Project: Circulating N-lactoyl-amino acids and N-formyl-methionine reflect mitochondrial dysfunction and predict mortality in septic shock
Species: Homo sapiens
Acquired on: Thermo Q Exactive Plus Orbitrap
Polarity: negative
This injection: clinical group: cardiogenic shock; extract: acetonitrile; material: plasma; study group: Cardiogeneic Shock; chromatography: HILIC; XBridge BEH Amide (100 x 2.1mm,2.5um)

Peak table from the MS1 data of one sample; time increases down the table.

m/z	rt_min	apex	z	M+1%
251.021	3.74	1.4e5	-	-
269.212	3.74	1.3e5	-	-
185.082	3.74	1.2e5	-	-
188.093	3.74	1.2e5	-	-
228.043	3.74	1.1e5	-	-
303.652	3.74	8.8e4	-	-
114.056	3.74	7.2e4	-	-
88.041	3.74	6.9e4	-	-
140.035	3.74	5.5e4	-	-
157.062	3.74	4.5e4	-	-
158.046	3.76	5.5e5	-	-
115.040	3.76	4.6e5	-	-
330.919	3.76	4.3e5	1	22
195.033	3.76	3.7e5	-	-
196.073	3.76	2.7e5	-	-
222.044	3.76	2.3e5	-	-
267.035	3.76	2.2e5	-	-
253.083	3.76	2.2e5	-	-
201.035	3.76	2.1e5	-	-
290.644	3.76	1.8e5	-	-
249.061	3.76	1.8e5	-	-
112.040	3.76	1.8e5	-	-
450.178	3.76	1.6e5	-	-
271.626	3.76	1.5e5	-	-
303.012	3.76	1.5e5	-	-
284.991	3.76	1.3e5	-	-
187.061	3.76	1.3e5	-	-
159.103	3.76	1.1e5	-	-
190.018	3.76	1.1e5	-	-
288.010	3.76	1.1e5	-	-
122.025	3.76	1.0e5	-	-
182.950	3.76	9.1e4	-	-
328.998	3.76	8.7e4	-	-
329.923	3.76	8.2e4	-	-
206.018	3.76	7.9e4	-	-
197.068	3.76	7.7e4	-	-
156.067	3.76	7.6e4	-	-
107.050	3.76	6.6e4	-	-
534.268	3.76	6.6e4	-	-
118.041	3.76	6.4e4	-	-
411.203	3.76	6.4e4	-	-
91.051	3.76	5.8e4	-	-
297.244	3.76	5.5e4	-	-
224.057	3.76	5.1e4	-	-
230.997	3.78	4.9e5	-	-
74.025	3.78	4.2e5	-	-
150.056	3.78	4.1e5	-	-
113.024	3.78	3.8e5	-	-
175.025	3.78	3.5e5	-	-
207.014	3.78	3.1e5	-	-
312.909	3.78	2.6e5	-	-
307.119	3.78	2.6e5	-	-
305.055	3.78	2.4e5	-	-
274.003	3.78	2.3e5	-	-
243.160	3.78	2.1e5	-	-
239.040	3.78	1.9e5	-	-
196.966	3.78	1.7e5	-	-
381.029	3.78	1.7e5	-	-
361.150	3.78	1.4e5	-	-
479.229	3.78	1.1e5	-	-
314.906	3.78	1.0e5	-	-
395.128	3.78	8.3e4	-	-
113.061	3.78	7.1e4	-	-
128.047	3.78	6.4e4	-	-
97.030	3.78	6.3e4	-	-
582.298	3.78	6.1e4	-	-
311.912	3.78	5.3e4	-	-
359.152	3.78	5.2e4	-	-
177.041	3.78	5.2e4	-	-
316.660	3.78	5.0e4	-	-
110.036	3.78	4.1e4	-	-
224.028	3.80	5.8e5	-	-
217.108	3.80	4.0e5	-	-
381.132	3.80	3.9e5	-	-
405.105	3.80	3.7e5	1	18
233.084	3.80	3.1e5	-	-
522.260	3.80	3.1e5	-	-
253.145	3.80	3.1e5	-	-
137.987	3.80	2.5e5	-	-
232.976	3.80	2.2e5	-	-
236.103	3.80	2.1e5	-	-
548.264	3.80	1.7e5	-	-
597.365	3.80	1.6e5	-	-
163.007	3.80	1.5e5	-	-
158.939	3.80	1.4e5	-	-
226.024	3.80	1.2e5	-	-
383.129	3.80	1.2e5	-	-
325.165	3.80	1.2e5	-	-
524.257	3.80	1.1e5	-	-
259.013	3.80	9.8e4	-	-
136.040	3.80	8.9e4	-	-
143.131	3.80	7.8e4	-	-
287.090	3.80	7.3e4	-	-
275.036	3.80	7.3e4	-	-
647.309	3.80	6.7e4	-	-
182.046	3.80	6.7e4	-	-
111.009	3.80	6.2e4	-	-
214.997	3.80	6.1e4	-	-
277.096	3.80	6.1e4	-	-
202.961	3.80	5.6e4	-	-
327.163	3.80	5.2e4	-	-
210.932	3.82	4.6e5	-	-
273.146	3.82	3.6e5	-	-
312.073	3.82	3.5e5	-	-
115.015	3.82	3.5e5	-	-
132.900	3.82	3.2e5	-	-
688.301	3.82	2.9e5	-	-
448.162	3.82	2.9e5	1	25
137.892	3.82	2.6e5	-	-
197.046	3.82	2.1e5	-	-
130.087	3.82	1.9e5	-	-
164.840	3.82	1.8e5	-	-
631.241	3.82	1.8e5	-	-
323.134	3.82	1.8e5	-	-
343.647	3.82	1.6e5	-	-
289.637	3.82	1.5e5	-	-
473.276	3.82	1.5e5	-	-
303.002	3.82	1.4e5	-	-
209.934	3.82	1.1e5	-	-
288.629	3.82	1.1e5	-	-
110.025	3.82	1.0e5	-	-
344.157	3.82	1.0e5	-	-
220.061	3.82	9.6e4	-	-
527.298	3.82	9.5e4	-	-
169.834	3.82	8.7e4	-	-
173.093	3.82	8.2e4	-	-
248.064	3.82	7.9e4	-	-
168.042	3.82	7.9e4	-	-
580.280	3.82	7.4e4	-	-
291.083	3.82	7.4e4	-	-
300.629	3.82	7.2e4	-	-
87.020	3.82	6.7e4	-	-
580.219	3.82	6.5e4	-	-
159.939	3.82	6.2e4	-	-
118.970	3.82	5.9e4	-	-
448.308	3.82	5.7e4	-	-
102.038	3.82	5.5e4	-	-
132.946	3.82	5.2e4	-	-
281.036	3.82	4.3e4	-	-
116.929	3.84	7.4e5	-	-
135.895	3.84	7.2e5	-	-
253.093	3.84	6.6e5	1	10
194.906	3.84	6.4e5	-	-
220.971	3.84	4.1e5	-	-
262.039	3.84	4.1e5	-	-
100.023	3.84	3.7e5	-	-
213.017	3.84	3.2e5	-	-
160.936	3.84	2.8e5	-	-
181.072	3.84	2.8e5	-	-
539.250	3.84	2.6e5	-	-
443.193	3.84	2.3e5	-	-
144.103	3.84	2.3e5	-	-
300.019	3.84	2.3e5	-	-
144.013	3.84	2.0e5	-	-
162.843	3.84	2.0e5	-	-
222.968	3.84	1.5e5	-	-
623.344	3.84	1.5e5	-	-
161.009	3.84	1.5e5	-	-
179.038	3.84	1.4e5	-	-
309.652	3.84	1.4e5	-	-
166.984	3.84	1.4e5	-	-
235.068	3.84	1.3e5	-	-
242.044	3.84	1.3e5	-	-
279.039	3.84	1.2e5	-	-
183.016	3.84	1.2e5	-	-
193.072	3.84	1.1e5	-	-
234.931	3.84	1.1e5	-	-
195.906	3.84	1.0e5	-	-
166.836	3.84	7.1e4	-	-
166.861	3.84	4.9e4	-	-
164.035	3.84	4.7e4	-	-
336.073	3.86	5.1e5	-	-
496.094	3.86	3.3e5	-	-
334.660	3.86	3.0e5	2	48
343.995	3.86	2.7e5	-	-
267.124	3.86	2.4e5	-	-
121.051	3.86	2.1e5	-	-
193.035	3.86	2.1e5	-	-
219.037	3.86	1.9e5	-	-
498.091	3.86	1.9e5	-	-
584.345	3.86	1.6e5	-	-
333.023	3.86	1.6e5	-	-
471.260	3.86	1.4e5	-	-
258.992	3.86	1.4e5	-	-
251.095	3.86	1.3e5	-	-
238.913	3.86	1.1e5	-	-
167.035	3.86	9.3e4	-	-
340.068	3.86	8.9e4	-	-
441.082	3.86	8.8e4	-	-
303.135	3.86	8.7e4	-	-
174.077	3.86	7.9e4	-	-
226.817	3.86	7.5e4	-	-
92.931	3.86	5.5e4	-	-
237.066	3.86	5.5e4	-	-
323.116	3.86	5.2e4	-	-
201.027	3.88	5.7e5	1	13
150.887	3.88	5.5e5	-	-
152.884	3.88	5.4e5	-	-
298.043	3.88	4.4e5	-	-
158.021	3.88	4.1e5	1	19
